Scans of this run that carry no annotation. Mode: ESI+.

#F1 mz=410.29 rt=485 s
410.29:54
378.27:55
361.24:7
302.23:100
286.24:6
270.21:26
260.19:22
230.23:7
228.17:50
200.19:11

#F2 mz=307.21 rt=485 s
307.21:55
275.19:47
247.20:65
191.19:100
173.18:34
131.15:33
121.13:33
117.14:90
105.15:37
91.14:71

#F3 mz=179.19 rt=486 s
179.19:96
123.15:5
109.14:94
97.15:100
91.14:4
81.16:11

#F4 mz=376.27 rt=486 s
376.27:100
302.21:15
292.23:18
275.20:9
218.17:8
210.17:2
209.17:16
191.16:2
125.14:3

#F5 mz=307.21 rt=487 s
307.21:48
275.19:32
261.21:24
247.20:51
191.19:100
173.18:32
121.13:31
117.14:88
105.15:28
91.14:63

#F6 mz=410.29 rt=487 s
410.29:53
378.27:52
361.24:7
302.23:100
286.24:6
270.21:24
260.19:20
242.22:5
228.17:46
200.19:8

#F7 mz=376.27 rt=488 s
376.27:100
302.21:15
292.23:18
275.20:9
218.17:8
209.17:16
191.16:2
125.14:3

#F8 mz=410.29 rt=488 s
410.29:56
378.27:53
361.24:8
302.23:100
286.24:7
270.21:28
260.19:20
242.22:6
228.17:48
200.19:10

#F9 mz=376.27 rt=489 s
376.27:100
302.21:15
292.23:18
275.20:9
218.17:8
210.17:2
209.17:15
125.14:3

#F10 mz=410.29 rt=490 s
410.29:49
378.27:48
361.24:8
302.23:100
270.21:23
260.19:21
242.22:5
230.23:8
228.17:48
200.19:11

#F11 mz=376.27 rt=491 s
376.27:100
358.26:1
302.21:16
292.23:18
275.20:10
218.17:8
210.17:2
209.17:16
125.14:3

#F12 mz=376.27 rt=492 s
376.27:100
302.21:15
292.23:19
275.20:8
218.17:8
209.17:15
191.16:2
125.14:3

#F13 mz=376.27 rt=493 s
376.27:100
302.21:15
292.23:18
275.20:9
218.17:8
210.17:2
209.17:15
191.16:2
125.14:3

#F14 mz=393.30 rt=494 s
376.27:100
302.21:16
292.23:11
209.17:8

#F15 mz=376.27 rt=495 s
376.53:1
376.27:100
302.21:14
292.23:17
275.20:8
218.17:7
210.17:2
209.17:13
191.16:1
125.14:3

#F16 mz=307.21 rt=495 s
307.21:32
275.19:33
261.21:29
247.20:42
229.19:25
191.19:56
173.18:34
119.16:27
117.14:100
91.14:36

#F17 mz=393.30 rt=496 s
376.27:100
302.21:19
292.22:14
209.17:8

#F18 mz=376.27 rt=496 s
376.27:100
302.21:16
293.21:8
292.23:19
275.20:9
218.17:8
210.17:2
209.17:14
191.16:2
125.14:3

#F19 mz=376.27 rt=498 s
376.27:100
302.21:15
292.23:19
275.20:9
218.17:8
209.17:15
191.16:2
125.14:3

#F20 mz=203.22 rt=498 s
203.22:100
161.19:11
147.18:35
133.17:29
123.19:17
119.16:51
109.18:17
105.15:45
95.17:56
91.14:19

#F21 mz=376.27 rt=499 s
376.27:100
302.21:16
292.23:20
275.20:10
218.17:9
209.17:17
125.14:4

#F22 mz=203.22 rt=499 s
203.22:100
161.19:16
147.18:38
133.17:30
123.19:16
119.16:55
109.18:17
105.15:45
95.17:55
91.14:21

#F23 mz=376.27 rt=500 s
376.27:100
302.21:16
292.23:20
275.20:10
218.17:8
209.17:18
126.12:4

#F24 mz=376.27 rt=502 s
376.27:100
302.21:17
292.23:19
218.17:8
209.17:18
125.14:3

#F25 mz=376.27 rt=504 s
376.27:100
302.21:15
292.23:18
209.17:16
125.14:4

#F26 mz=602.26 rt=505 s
602.26:100
433.30:7
426.24:24
234.08:14
191.23:5

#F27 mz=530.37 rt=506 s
512.35:18
263.16:6
196.16:7
156.14:11
133.13:11
119.16:100

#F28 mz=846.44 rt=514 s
437.20:100
432.25:26
415.22:54
300.13:7
281.16:10
233.11:6
135.14:31
119.16:94

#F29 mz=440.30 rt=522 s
440.30:100
408.27:69
376.25:21
332.24:18
300.22:35
260.23:16
256.20:15
230.23:74
226.16:15
188.19:34

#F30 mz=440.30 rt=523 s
440.30:100
408.27:70
376.25:21
332.24:20
300.22:38
260.23:16
256.20:14
230.23:69
226.16:17
188.19:37

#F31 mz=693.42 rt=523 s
693.42:100
691.44:17
643.38:7
391.30:11
111.15:5
107.16:4

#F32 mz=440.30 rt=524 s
440.30:100
408.28:69
376.25:20
332.24:16
300.22:41
260.23:17
256.20:13
230.23:65
226.16:19
188.19:28

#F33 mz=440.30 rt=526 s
440.30:100
408.27:62
376.25:18
332.24:16
300.22:33
260.23:14
256.20:11
230.23:66
226.16:15
188.19:31

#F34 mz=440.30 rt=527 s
440.30:100
408.27:62
332.24:23
300.22:46
256.20:18
230.23:78
226.16:20
188.19:40
120.15:8
95.17:7

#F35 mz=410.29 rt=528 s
410.29:100
408.27:12
378.27:16
302.23:36
270.21:13
260.19:11
238.13:18
230.23:32
228.17:22
200.19:6

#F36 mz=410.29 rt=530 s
410.29:100
378.27:23
302.23:51
270.21:17
260.19:15
232.24:7
230.23:45
228.17:30
200.19:8
190.20:6

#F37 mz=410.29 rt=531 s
410.29:100
378.27:23
302.23:52
270.21:18
260.19:15
231.23:8
230.23:45
228.17:31
200.19:7
190.20:7

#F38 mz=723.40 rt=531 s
411.21:75
263.19:100
179.15:32
153.15:11
149.15:23
137.12:16
123.15:13
109.18:19
97.15:10
71.15:14

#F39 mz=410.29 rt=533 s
410.29:100
378.27:23
302.23:49
270.21:16
260.19:14
232.24:6
230.23:44
228.17:28
200.19:7
190.20:6

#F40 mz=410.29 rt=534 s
410.29:100
378.27:23
303.24:10
302.23:49
270.21:17
260.19:15
231.23:8
230.23:44
228.17:31
200.19:7

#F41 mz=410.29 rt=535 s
410.29:100
378.27:22
303.24:10
302.23:50
270.21:17
260.19:15
231.23:8
230.23:42
228.17:29
200.19:7

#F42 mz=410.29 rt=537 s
410.29:100
378.27:22
302.23:49
270.21:17
260.19:14
231.23:7
230.23:41
228.17:29
200.19:7
190.20:6

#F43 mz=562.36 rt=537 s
544.34:100
212.15:18
196.16:21
174.14:10
172.13:13
156.14:34
133.17:4
119.16:10

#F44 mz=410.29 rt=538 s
410.29:100
378.27:23
303.24:9
302.23:49
270.21:16
260.19:15
231.23:7
230.23:43
228.17:29
200.19:7

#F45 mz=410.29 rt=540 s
410.29:100
378.27:24
303.24:10
302.23:51
270.21:17
260.19:15
231.23:7
230.23:44
228.17:31
200.19:7

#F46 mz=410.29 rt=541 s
410.29:100
378.27:23
303.24:9
302.23:50
270.21:17
260.19:15
231.23:7
230.23:43
228.17:32
200.19:7

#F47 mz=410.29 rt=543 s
410.29:100
378.27:22
302.23:47
270.21:16
260.19:14
231.23:7
230.23:41
228.17:28
200.19:7
190.20:6

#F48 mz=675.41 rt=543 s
675.41:100
281.20:13
235.17:8
137.12:12
111.16:4

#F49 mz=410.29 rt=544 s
410.29:100
378.27:22
303.24:10
302.23:50
270.21:17
260.19:15
231.23:7
230.23:43
228.17:31
200.19:7

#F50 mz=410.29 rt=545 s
410.29:100
378.27:23
302.23:51
270.21:18
260.19:15
232.24:6
230.23:44
228.17:31
200.19:8
190.20:7

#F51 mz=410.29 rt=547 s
410.29:100
378.27:24
302.23:52
270.21:19
260.19:16
232.24:6
230.23:46
228.17:33
200.19:7
190.20:7

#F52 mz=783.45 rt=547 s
783.45:31
721.45:28
407.22:23
331.21:31
263.19:100
149.16:19
139.14:23
137.12:69
123.15:21
109.18:28

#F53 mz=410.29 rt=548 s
410.29:100
378.27:25
302.23:53
270.21:17
260.19:16
232.24:7
230.23:46
228.17:32
200.19:8
190.20:6

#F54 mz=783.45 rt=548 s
783.45:28
721.45:26
407.22:21
331.21:37
263.19:100
179.16:27
139.14:22
137.12:60
123.15:27
109.14:25

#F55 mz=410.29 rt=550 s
410.29:100
378.27:24
302.23:53
270.21:17
260.19:16
232.24:7
230.23:47
228.17:33
200.19:8
190.20:7

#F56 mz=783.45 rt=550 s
783.45:26
721.45:25
407.22:23
331.21:36
263.19:100
179.15:26
139.14:21
137.12:59
123.15:26
109.14:24

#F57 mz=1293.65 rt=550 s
1293.64:100
1249.65:8
1231.64:49
951.52:16
889.52:31
743.43:3

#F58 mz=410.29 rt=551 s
410.29:100
378.27:25
302.23:60
270.21:20
260.19:18
232.24:8
230.23:51
228.17:38
200.19:9
190.20:7

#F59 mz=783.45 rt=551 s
783.45:28
721.45:21
331.21:39
263.19:100
179.16:23
149.15:22
139.14:24
137.12:64
123.15:26
109.18:25

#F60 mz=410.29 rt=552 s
410.29:100
378.27:24
302.23:57
270.21:19
260.19:17
232.24:8
230.23:51
228.17:36
200.19:9
190.20:7

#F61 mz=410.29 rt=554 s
410.29:100
378.27:24
302.23:57
270.21:20
260.19:18
232.24:8
230.23:51
228.17:38
200.19:9
190.20:8

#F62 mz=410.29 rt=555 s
410.29:100
378.27:25
302.23:59
270.21:22
260.19:20
232.24:8
230.22:55
228.17:38
200.19:9
190.20:8

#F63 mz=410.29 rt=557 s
410.29:100
378.27:26
302.23:61
270.21:21
260.19:19
232.24:8
230.23:56
228.17:41
200.19:10
190.20:9

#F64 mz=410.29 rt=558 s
410.29:100
378.27:23
302.23:56
270.21:21
260.19:18
230.23:50
228.17:38
200.19:10
190.20:8
80.14:8

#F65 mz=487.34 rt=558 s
487.34:14
317.23:31
299.22:62
282.20:10
147.14:22
130.12:100
101.15:9
84.13:26
83.15:4

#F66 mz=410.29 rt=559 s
410.29:100
378.27:23
302.23:59
270.21:20
260.19:19
232.24:7
230.23:52
228.17:37
200.19:10
190.20:7

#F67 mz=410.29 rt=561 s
410.29:100
378.27:21
302.23:55
270.21:18
260.19:16
232.24:7
230.23:48
228.17:34
200.19:8
190.20:8

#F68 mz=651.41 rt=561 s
651.41:100
633.40:4
447.32:56
415.29:7
227.13:38

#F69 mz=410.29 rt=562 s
410.29:100
378.27:24
302.23:50
286.24:5
270.21:18
260.19:14
232.24:8
230.23:50
228.17:31
80.14:8

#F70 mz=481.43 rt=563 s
223.24:38
205.24:100
149.19:7
135.18:17
123.19:39
109.18:6

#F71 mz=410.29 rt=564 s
410.29:100
378.27:25
302.23:57
286.24:5
270.21:18
260.19:17
232.24:9
230.23:58
228.17:37
80.14:9

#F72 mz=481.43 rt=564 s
223.24:36
205.24:100
135.18:15
123.19:47
109.18:6

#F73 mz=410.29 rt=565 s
410.29:100
378.27:24
302.23:60
270.21:19
232.24:7
230.23:51
228.17:35
148.17:3
120.15:4
80.14:8

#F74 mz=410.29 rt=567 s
410.29:100
378.27:24
302.23:58
270.21:21
260.19:19
232.24:10
230.23:59
228.17:37
200.19:12
80.14:6

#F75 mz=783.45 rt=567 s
783.45:29
721.45:28
331.21:31
263.19:100
179.16:25
149.15:23
139.14:24
137.12:61
123.15:23
109.14:25

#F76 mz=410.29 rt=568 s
410.29:100
378.27:25
302.23:55
270.21:18
260.19:18
232.24:7
230.23:43
228.17:35
190.20:8
80.14:9

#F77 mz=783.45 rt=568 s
783.45:25
721.45:22
407.22:21
331.21:28
263.19:100
179.16:27
139.14:24
137.12:59
123.15:26
109.14:20

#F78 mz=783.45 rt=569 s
783.45:29
721.45:27
331.21:31
263.19:100
179.16:27
149.15:23
139.14:25
137.12:63
123.15:29
109.18:23

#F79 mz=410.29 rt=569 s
410.29:100
378.27:21
302.23:51
270.21:18
230.22:51
228.17:37
190.20:7
120.15:3
80.14:5

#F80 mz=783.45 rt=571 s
783.45:27
721.45:26
407.22:23
331.21:38
263.19:100
179.16:27
149.15:23
137.12:63
123.15:25
109.14:26

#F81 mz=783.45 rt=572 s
783.45:29
721.45:24
407.22:25
331.21:39
263.19:100
179.15:30
139.14:22
137.12:68
123.15:25
109.14:26

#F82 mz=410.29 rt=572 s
410.29:100
302.23:51
270.21:24
230.22:52
228.17:38
190.20:9
80.14:5

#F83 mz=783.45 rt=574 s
783.45:24
721.45:27
407.22:20
331.21:37
263.19:100
179.15:31
139.14:20
137.12:65
123.15:30
109.14:24

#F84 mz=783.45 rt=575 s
783.45:27
721.45:22
407.22:23
331.21:37
263.19:100
179.16:28
139.14:21
137.12:65
123.15:26
109.14:23

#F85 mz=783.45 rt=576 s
783.45:25
721.45:26
407.22:22
331.21:37
263.19:100
179.16:26
139.14:22
137.12:62
123.15:22
109.14:25

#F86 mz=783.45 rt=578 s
783.45:23
721.45:25
407.22:23
331.21:36
263.19:100
179.15:27
149.15:20
137.12:65
123.15:27
109.14:24

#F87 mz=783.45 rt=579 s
783.45:21
407.22:22
331.21:35
263.19:100
179.15:26
149.15:20
139.14:21
137.12:66
123.15:26
109.14:23

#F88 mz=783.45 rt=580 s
783.45:23
721.45:23
407.22:24
331.21:39
263.19:100
179.15:29
139.14:23
137.12:67
123.15:27
109.14:24

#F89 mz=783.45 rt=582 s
783.45:23
721.45:22
407.22:24
331.21:38
263.19:100
179.15:27
139.14:23
137.12:66
123.15:27
109.14:25

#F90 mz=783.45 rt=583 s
783.45:22
721.45:22
407.22:24
331.21:37
263.19:100
179.16:29
139.14:23
137.12:65
123.15:25
109.14:24

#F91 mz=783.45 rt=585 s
783.45:23
721.45:23
407.22:24
331.21:37
263.19:100
179.16:28
139.14:21
137.12:62
123.15:27
109.14:24

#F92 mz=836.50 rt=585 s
836.50:62
779.45:89
774.50:61
707.40:12
331.21:27
263.19:100
247.16:10
179.16:14
139.14:11
137.12:24

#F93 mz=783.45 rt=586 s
783.45:21
721.45:21
407.22:23
331.21:35
263.19:100
179.16:29
139.14:23
137.12:65
123.15:25
109.14:24

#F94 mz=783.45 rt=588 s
783.45:27
721.45:25
407.22:24
331.21:36
263.19:100
179.15:27
139.14:24
137.12:65
123.15:26
109.14:28

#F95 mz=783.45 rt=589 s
783.45:32
721.45:30
331.21:35
263.19:100
179.15:34
149.15:21
139.14:25
137.12:72
123.15:28
109.18:23

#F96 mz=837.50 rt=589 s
837.49:100
779.45:28
774.50:30
331.21:10
263.19:45
179.16:5
155.13:2
137.12:12
123.15:6
71.15:3

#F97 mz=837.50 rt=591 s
837.50:100
779.45:24
774.50:26
331.21:10
263.19:38
179.16:5
137.12:8

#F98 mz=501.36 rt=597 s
501.36:14
313.23:32
299.22:23
282.19:5
147.14:20
130.12:100
101.15:11
84.14:29

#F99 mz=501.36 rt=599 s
331.24:11
313.23:25
299.22:21
184.22:5
147.14:23
130.12:100
101.15:10
97.15:4
84.14:27
83.15:5

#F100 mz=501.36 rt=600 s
501.36:11
331.24:13
313.23:28
299.22:18
282.20:5
147.14:22
130.12:100
101.15:8
84.14:26
83.15:5

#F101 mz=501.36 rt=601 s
501.36:11
331.24:10
317.23:11
313.23:25
299.22:23
282.20:6
147.14:20
130.12:100
101.15:11
84.14:29

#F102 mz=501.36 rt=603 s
501.36:15
331.24:10
317.23:18
313.23:29
299.22:42
282.20:8
147.14:24
130.12:100
101.15:10
84.14:28

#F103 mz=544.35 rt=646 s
544.34:100
526.34:29
226.16:15
212.15:49
196.16:26
182.15:11
172.13:22
156.14:30
145.16:7
105.15:8

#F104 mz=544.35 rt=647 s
544.34:100
526.34:33
226.16:12
212.15:52
210.17:23
196.16:27
182.14:11
174.14:13
172.13:22
156.14:37

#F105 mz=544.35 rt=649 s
544.34:100
526.33:29
322.20:8
226.16:13
212.15:41
210.17:20
196.16:27
182.14:9
172.13:17
156.14:28

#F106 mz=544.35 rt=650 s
544.34:100
526.34:37
226.16:17
212.15:46
210.17:23
196.16:27
194.14:12
182.15:13
172.13:19
156.14:29

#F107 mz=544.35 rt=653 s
544.34:39
526.33:100
226.16:16
212.15:48
196.16:27
194.14:8
182.15:11
172.13:15
156.14:26
95.17:7

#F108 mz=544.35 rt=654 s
544.34:21
526.33:100
226.16:13
212.15:62
210.17:26
208.15:10
196.16:29
182.14:10
172.13:20
156.14:38

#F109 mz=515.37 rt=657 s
515.37:23
485.29:9
331.24:22
313.23:51
184.22:8
161.15:15
147.14:19
130.12:100
98.14:15
84.14:35

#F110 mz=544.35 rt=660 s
544.34:100
526.33:58
312.18:52
226.16:18
212.15:58
210.17:23
196.16:24
172.13:18
157.14:24
81.16:5

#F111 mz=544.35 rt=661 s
544.34:100
526.33:44
508.33:19
312.18:82
226.16:19
212.15:75
210.17:34
196.16:30
173.13:18
156.14:30

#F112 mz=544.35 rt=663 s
544.34:100
526.34:46
508.32:21
312.18:88
226.16:16
212.15:70
196.16:30
182.15:12
172.13:18
156.14:28

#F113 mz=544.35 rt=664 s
544.34:79
526.33:44
508.32:19
320.19:13
312.18:100
212.15:63
210.17:24
196.16:34
173.13:15
156.14:31

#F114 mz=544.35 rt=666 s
544.34:83
526.34:56
508.33:23
312.18:100
226.16:17
212.15:72
210.17:33
196.16:30
172.13:16
156.14:29

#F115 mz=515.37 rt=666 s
515.37:19
345.25:18
327.25:46
313.23:13
198.23:7
181.21:6
147.14:25
130.12:100
101.15:10
84.14:26

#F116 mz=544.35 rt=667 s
544.34:79
526.33:76
508.33:25
312.18:100
226.16:20
212.15:91
210.17:30
196.16:43
173.13:18
156.14:41

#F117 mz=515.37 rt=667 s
515.37:17
345.26:23
327.25:52
310.22:10
198.23:7
147.14:21
130.12:100
101.15:10
84.14:28
83.15:5

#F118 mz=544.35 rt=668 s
544.35:73
526.34:100
508.33:24
312.18:76
226.16:23
212.15:87
210.17:35
196.16:43
172.13:23
156.14:41

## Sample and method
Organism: Streptomyces sp.
Sample: time: 6 days; material: culture supernatant and cell pellet extract; strain: SCSIO 001680 (strain 63); method: positive mode LC-MS/MS; medium: R5A
Data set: Streptomyces sp. SCSIO 001680 associated with nudibranch
